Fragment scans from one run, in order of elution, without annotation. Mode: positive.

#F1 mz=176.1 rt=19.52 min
HIGH: 55.9 72.9
MID: 56.9 73.0 99.9 116.9

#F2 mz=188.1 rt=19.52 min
HIGH: 118.9 188.0
MID: 55.9 56.9 56.9 57.9 72.9 100.9 101.9 102.9 106.0 129.8

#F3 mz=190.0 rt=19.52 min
HIGH: 55.9 72.9 90.9 97.9 107.9 112.9
MID: 72.9

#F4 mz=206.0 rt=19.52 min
HIGH: 72.9 88.9

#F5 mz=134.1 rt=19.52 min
HIGH: 57.9 64.9 74.9 92.9
MID: 55.9 85.9 92.9

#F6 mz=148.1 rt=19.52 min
HIGH: 55.9 61.0 65.9 97.9 102.0
MID: 51.0 88.9

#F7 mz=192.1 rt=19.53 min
HIGH: 51.9 55.9 56.9 72.9 109.9
MID: 100.9 192.0

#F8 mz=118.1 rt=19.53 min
HIGH: 55.9 58.0 71.9 72.9 76.9
MID: 56.9 59.9 89.9 118.0
LOW: 57.9 59.9

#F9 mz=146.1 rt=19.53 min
HIGH: 55.9 56.9 59.9 63.0 71.9 72.9 100.9
MID: 62.9 65.0 91.0 100.9 117.9
LOW: 57.9 101.9

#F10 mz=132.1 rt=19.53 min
HIGH: 55.9 56.9 63.0 71.9 72.9 73.9 88.0 89.9 90.9 90.9
MID: 62.9 90.9 103.9 113.9
LOW: 61.0

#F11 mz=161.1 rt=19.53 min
HIGH: 55.9 57.9 72.9 74.9 84.9 98.9 101.9 115.0 161.0
MID: 61.0 71.9 126.9

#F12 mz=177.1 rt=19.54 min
HIGH: 55.9 72.9 89.9 96.9 117.9
MID: 56.9 71.9 94.9 116.9 158.9
LOW: 73.0 100.9

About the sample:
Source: Homo sapiens
Acquired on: ABI Sciex 5600 TripleTOF
Time: 4 weeks on diet
Method: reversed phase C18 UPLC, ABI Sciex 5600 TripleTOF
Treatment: standardized isocaloric diet
Material: serum
This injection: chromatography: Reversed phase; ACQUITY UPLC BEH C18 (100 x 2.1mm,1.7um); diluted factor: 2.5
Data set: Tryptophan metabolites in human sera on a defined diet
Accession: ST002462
